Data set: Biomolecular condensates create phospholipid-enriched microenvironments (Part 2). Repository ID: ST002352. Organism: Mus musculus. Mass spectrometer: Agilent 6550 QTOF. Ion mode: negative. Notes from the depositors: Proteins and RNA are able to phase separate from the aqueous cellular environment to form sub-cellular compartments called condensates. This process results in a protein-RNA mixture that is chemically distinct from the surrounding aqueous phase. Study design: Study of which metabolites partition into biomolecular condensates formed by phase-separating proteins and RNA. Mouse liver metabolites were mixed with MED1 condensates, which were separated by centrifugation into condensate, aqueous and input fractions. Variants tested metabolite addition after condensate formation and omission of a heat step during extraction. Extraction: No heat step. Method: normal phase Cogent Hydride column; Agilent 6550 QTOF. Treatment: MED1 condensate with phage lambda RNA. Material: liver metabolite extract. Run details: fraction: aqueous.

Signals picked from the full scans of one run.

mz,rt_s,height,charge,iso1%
738.945,14,3.0e3,-,-
888.935,19,3.3e3,-,-
988.928,25,2.4e3,-,-
824.980,26,2.7e3,-,-
1265.979,26,1.8e3,-,-
1038.925,27,2.8e3,-,-
1088.922,27,2.7e3,-,-
1044.931,30,2.0e3,-,-
983.991,30,1.8e3,-,-
1138.918,30,1.8e3,-,-
271.052,35,3.6e4,-,-
139.003,35,3.6e4,-,-
190.015,36,4.4e4,-,-
389.077,36,4.4e4,-,-
324.032,36,4.1e4,-,-
266.030,36,4.0e4,-,-
102.020,36,4.0e4,-,-
121.030,36,3.9e4,-,-
160.025,36,3.7e4,-,-
356.009,36,3.6e4,-,-
282.039,36,3.5e4,-,-
295.031,36,3.4e4,-,-
698.008,36,2.8e4,-,-
174.041,37,3.8e4,-,-
353.001,37,3.3e4,-,-
132.031,37,2.7e4,-,-
539.942,38,4.3e4,-,-
286.998,38,3.4e4,-,-
537.636,38,3.3e4,-,-
454.004,38,3.1e4,-,-
374.009,38,2.8e4,-,-
257.036,38,2.4e4,-,-
395.999,38,2.4e4,-,-
352.005,39,3.2e4,-,-
433.011,39,2.7e4,-,-
188.000,39,2.1e4,-,-
259.001,40,3.9e4,-,-
332.003,40,3.2e4,-,-
391.093,40,3.1e4,-,-
190.998,40,2.3e4,-,-
339.009,40,2.3e4,-,-
682.028,40,2.1e4,-,-
262.998,40,2.0e4,-,-
283.004,40,1.9e4,-,-
208.986,40,1.9e4,-,-
373.009,41,3.7e4,-,-
316.534,41,2.9e4,-,-
432.091,41,2.9e4,-,-
236.921,41,2.4e4,-,-
131.035,41,2.4e4,-,-
254.997,41,2.3e4,-,-
60.017,41,2.2e4,-,-
297.003,41,1.8e4,-,-
157.088,41,1.8e4,-,-
180.990,42,4.5e4,-,-
508.048,42,2.7e4,-,-
205.011,42,2.2e4,-,-
302.009,42,2.1e4,-,-
281.997,42,1.9e4,-,-
241.001,42,1.8e4,-,-
591.607,42,1.7e4,-,-
359.000,43,3.9e4,-,-
129.092,43,3.9e4,-,-
118.928,43,3.5e4,-,-
92.996,43,3.5e4,-,-
176.999,43,3.5e4,-,-
89.025,43,3.3e4,-,-
257.925,43,3.2e4,-,-
318.039,43,3.0e4,-,-
325.045,43,2.9e4,-,-
215.068,43,2.9e4,-,-
409.405,43,2.8e4,-,-
423.008,43,2.5e4,-,-
507.514,43,2.5e4,-,-
357.006,43,2.3e4,-,-
212.981,43,2.2e4,-,-
399.010,43,2.2e4,-,-
577.592,43,2.0e4,-,-
213.150,43,2.0e4,-,-
269.212,43,1.9e4,-,-
323.005,43,1.9e4,-,-
139.999,43,1.9e4,-,-
350.914,43,1.9e4,-,-
260.920,43,1.8e4,-,-
365.009,43,1.7e4,-,-
394.013,43,1.7e4,-,-
379.008,43,1.7e4,-,-
187.097,43,1.7e4,-,-
256.999,43,1.7e4,-,-
543.017,43,1.6e4,-,-
314.013,43,1.5e4,-,-
382.006,43,1.5e4,-,-
326.991,44,4.5e4,-,-
379.252,44,4.2e4,-,-
170.991,44,4.1e4,-,-
99.009,44,4.1e4,-,-
309.000,44,3.9e4,-,-
331.028,44,3.8e4,-,-
270.990,44,3.5e4,-,-
330.042,44,3.3e4,-,-
285.003,44,2.9e4,-,-
146.988,44,2.8e4,-,-
448.999,44,2.8e4,-,-
441.003,44,2.8e4,-,-
493.499,44,2.8e4,-,-
268.996,44,2.8e4,-,-
238.980,44,2.8e4,-,-
463.187,44,2.7e4,-,-
204.991,44,2.7e4,-,-
437.436,44,2.5e4,-,-
330.002,44,2.5e4,-,-
36.965,44,2.5e4,-,-
521.529,44,2.4e4,-,-
129.056,44,2.4e4,-,-
423.420,44,2.3e4,-,-
451.451,44,2.3e4,-,-
202.998,44,2.3e4,-,-
455.010,44,2.2e4,-,-
238.996,44,2.2e4,-,-
199.134,44,2.1e4,-,-
375.008,44,2.0e4,-,-
185.118,44,2.0e4,-,-
453.007,44,2.0e4,-,-
319.002,44,1.9e4,-,-
383.008,44,1.9e4,-,-
499.013,44,1.9e4,-,-
273.891,44,1.8e4,-,-
421.007,44,1.8e4,-,-
489.014,44,1.8e4,-,-
201.113,44,1.8e4,-,-
143.080,44,1.8e4,-,-
533.016,44,1.8e4,-,-
384.012,44,1.7e4,-,-
567.015,44,1.7e4,-,-
368.008,44,1.7e4,-,-
527.007,44,1.7e4,-,-
569.016,44,1.7e4,-,-
579.019,44,1.6e4,-,-
411.011,44,1.6e4,-,-
461.014,44,1.6e4,-,-
637.022,44,1.6e4,-,-
611.017,44,1.6e4,-,-
448.019,44,1.5e4,-,-
589.020,44,1.5e4,-,-
34.968,45,4.5e4,-,-
241.217,45,4.4e4,-,-
185.155,45,4.3e4,-,-
208.935,45,4.2e4,-,-
297.280,45,4.0e4,-,-
273.073,45,3.8e4,-,-
199.171,45,3.8e4,-,-
490.802,45,3.5e4,-,-
311.295,45,3.3e4,-,-
503.008,45,3.1e4,1,51
474.842,45,3.0e4,-,-
353.342,45,2.9e4,-,-
142.995,45,2.9e4,-,-
381.374,45,2.9e4,-,-
389.011,45,2.8e4,-,-
115.077,45,2.7e4,-,-
395.389,45,2.5e4,-,-
465.467,45,2.5e4,-,-
132.954,45,2.5e4,-,-
549.560,45,2.4e4,-,-
385.005,45,2.4e4,-,-
171.103,45,2.4e4,-,-
535.545,45,2.2e4,-,-
296.888,45,2.1e4,-,-
485.009,45,2.1e4,-,-
467.009,45,2.0e4,-,-
237.000,45,2.0e4,-,-
343.053,45,2.0e4,-,-
535.013,45,1.9e4,-,-
247.941,45,1.9e4,-,-
563.576,45,1.8e4,-,-
547.016,45,1.8e4,-,-
549.015,45,1.8e4,-,-
495.015,45,1.8e4,-,-
241.181,45,1.7e4,-,-
605.623,45,1.7e4,-,-
465.012,45,1.7e4,-,-
41.998,45,1.7e4,-,-
463.010,45,1.7e4,-,-
539.017,45,1.7e4,-,-
577.020,45,1.6e4,-,-
402.010,45,1.6e4,-,-
575.020,45,1.6e4,-,-
597.019,45,1.6e4,-,-
619.020,45,1.6e4,-,-
583.017,45,1.6e4,-,-
591.017,45,1.5e4,-,-
218.006,45,1.5e4,-,-
432.015,45,1.5e4,-,-
246.998,45,1.5e4,-,-
627.023,45,1.5e4,-,-
213.186,46,4.2e4,-,-
242.988,46,3.9e4,-,-
302.996,46,3.7e4,-,-
187.073,46,3.6e4,-,-
325.311,46,3.5e4,-,-
408.998,46,3.4e4,-,-
376.992,46,3.3e4,-,-
369.005,46,3.0e4,-,-
335.002,46,2.7e4,-,-
339.327,46,2.7e4,-,-
196.905,46,2.6e4,-,-
259.921,46,2.4e4,-,-
369.060,46,2.4e4,-,-
426.997,46,2.2e4,-,-
206.998,46,2.1e4,-,-
289.001,46,2.1e4,-,-
437.008,46,2.0e4,-,-
519.015,46,2.0e4,-,-
135.971,46,2.0e4,-,-
274.999,46,1.9e4,-,-
565.017,46,1.9e4,-,-
555.015,46,1.9e4,-,-
381.007,46,1.9e4,-,-
537.015,46,1.9e4,-,-
483.012,46,1.9e4,-,-
541.007,46,1.9e4,-,-
581.012,46,1.8e4,-,-
182.990,46,1.8e4,-,-
443.012,46,1.8e4,-,-
416.018,46,1.8e4,-,-
501.014,46,1.7e4,-,-
559.014,46,1.7e4,-,-
573.014,46,1.7e4,-,-
414.876,46,1.7e4,-,-
407.012,46,1.7e4,-,-
601.019,46,1.7e4,-,-
563.018,46,1.7e4,-,-
553.015,46,1.6e4,-,-
413.011,46,1.6e4,-,-
210.932,46,1.6e4,-,-
396.005,46,1.6e4,-,-
521.014,46,1.6e4,-,-
599.019,46,1.6e4,-,-
613.021,46,1.6e4,-,-
103.004,46,1.6e4,-,-
593.019,46,1.6e4,-,-
450.012,46,1.5e4,-,-
607.021,46,1.5e4,-,-
617.020,46,1.5e4,-,-
456.014,46,1.4e4,-,-
113.989,46,1.4e4,-,-
361.997,47,4.4e4,-,-
396.865,47,4.0e4,-,-
351.048,47,3.7e4,-,-
276.932,47,2.8e4,-,-
417.010,47,2.6e4,-,-
367.358,47,2.4e4,-,-
247.094,47,2.4e4,-,-
225.002,47,2.3e4,-,-
531.015,47,2.1e4,-,-
403.007,47,2.1e4,-,-
451.009,47,2.1e4,-,-
236.106,47,2.1e4,-,-
216.854,47,2.0e4,-,-
434.013,47,1.9e4,-,-
101.002,47,1.9e4,-,-
469.008,47,1.9e4,-,-
281.249,47,1.8e4,-,-
515.013,47,1.8e4,-,-
511.011,47,1.8e4,-,-
477.007,47,1.7e4,-,-
471.011,47,1.7e4,-,-
466.015,47,1.7e4,-,-
479.013,47,1.7e4,-,-
605.019,47,1.7e4,-,-
475.012,47,1.7e4,-,-
390.017,47,1.6e4,-,-
525.015,47,1.6e4,-,-
595.019,47,1.5e4,-,-
425.014,47,1.5e4,-,-
699.018,47,1.4e4,-,-
498.018,47,1.4e4,-,-
367.002,48,3.7e4,-,-
473.013,48,2.4e4,-,-
377.070,51,2.9e4,-,-
126.905,51,2.9e4,-,-
397.078,53,4.3e4,-,-
239.096,53,2.8e4,-,-
665.391,54,3.6e4,-,-
236.097,54,2.7e4,-,-
609.328,55,2.7e4,-,-
307.158,55,2.2e4,-,-
412.116,56,2.7e4,-,-
182.010,57,1.5e4,-,-
356.172,57,1.4e4,-,-
557.018,57,1.4e4,-,-
212.981,58,3.4e4,-,-
427.179,58,3.0e4,-,-
124.988,58,2.8e4,-,-
275.169,58,2.6e4,-,-
159.920,58,2.4e4,-,-
517.006,58,2.4e4,-,-
197.049,58,2.1e4,-,-
211.028,58,1.9e4,-,-
623.015,58,1.7e4,-,-
727.024,58,1.7e4,-,-
181.017,58,1.6e4,-,-
711.022,58,1.6e4,-,-
199.007,58,1.5e4,-,-
547.013,58,1.5e4,-,-
693.022,58,1.5e4,-,-
801.028,58,1.5e4,-,-
162.940,58,1.5e4,-,-
775.027,58,1.4e4,-,-
703.023,58,1.4e4,-,-
671.024,58,1.4e4,-,-
737.023,58,1.4e4,-,-
769.025,58,1.4e4,-,-
807.029,58,1.4e4,-,-
747.026,58,1.3e4,-,-
179.844,59,3.8e4,-,-
467.007,59,2.8e4,-,-
441.003,59,2.7e4,-,-
185.027,59,2.6e4,-,-
435.000,59,2.6e4,-,-
549.011,59,2.4e4,-,-
499.011,59,2.4e4,-,-
531.013,59,2.3e4,-,-
402.998,59,2.3e4,-,-
245.988,59,2.3e4,-,-
426.992,59,2.2e4,-,-
513.014,59,2.1e4,-,-
146.988,59,2.1e4,-,-
505.011,59,2.1e4,-,-
485.001,59,2.1e4,-,-
613.018,59,2.0e4,-,-
581.015,59,2.0e4,-,-
599.014,59,2.0e4,1,61
188.038,59,2.0e4,-,-
555.013,59,2.0e4,-,-
631.017,59,1.9e4,-,-
509.003,59,1.9e4,-,-
479.010,59,1.9e4,-,-
595.018,59,1.9e4,-,-
567.010,59,1.9e4,-,-
541.007,59,1.9e4,-,-
605.014,59,1.8e4,-,-
663.020,59,1.8e4,-,-
452.997,59,1.8e4,-,-
304.998,59,1.8e4,-,-
681.020,59,1.8e4,-,-
519.013,59,1.8e4,-,-
645.021,59,1.8e4,-,-
593.018,59,1.7e4,-,-
637.018,59,1.7e4,-,-
649.016,59,1.7e4,-,-
617.015,59,1.7e4,-,-
545.015,59,1.7e4,-,-
535.005,59,1.7e4,-,-
643.019,59,1.7e4,-,-
713.022,59,1.7e4,-,-
677.023,59,1.7e4,-,-
745.025,59,1.7e4,-,-
647.020,59,1.7e4,-,-
707.025,59,1.7e4,-,-
575.018,59,1.7e4,-,-
655.017,59,1.7e4,-,-
701.022,59,1.6e4,-,-
651.021,59,1.6e4,-,-
691.021,59,1.6e4,-,-
627.019,59,1.6e4,-,-
501.013,59,1.6e4,-,-
591.013,59,1.6e4,-,-
659.023,59,1.6e4,-,-
777.028,59,1.6e4,-,-
719.022,59,1.6e4,-,-
607.020,59,1.6e4,-,-
673.020,59,1.6e4,-,-
757.026,59,1.6e4,-,-
597.017,59,1.6e4,-,-
447.010,59,1.5e4,-,-
589.018,59,1.5e4,-,-
553.012,59,1.5e4,-,-
739.025,59,1.5e4,-,-
477.005,59,1.5e4,-,-
783.027,59,1.5e4,-,-
611.017,59,1.5e4,-,-
629.018,59,1.5e4,-,-
451.011,59,1.5e4,-,-
641.017,59,1.5e4,-,-
725.023,59,1.5e4,-,-
767.026,59,1.5e4,-,-
705.022,59,1.5e4,-,-
728.032,59,1.5e4,-,-
781.026,59,1.5e4,-,-
653.022,59,1.4e4,-,-
539.017,59,1.4e4,-,-
759.027,59,1.4e4,-,-
763.025,59,1.4e4,-,-
755.025,59,1.4e4,-,-
635.023,59,1.4e4,-,-
515.015,59,1.4e4,-,-
761.026,59,1.4e4,-,-
729.025,59,1.4e4,-,-
503.003,59,1.4e4,-,-
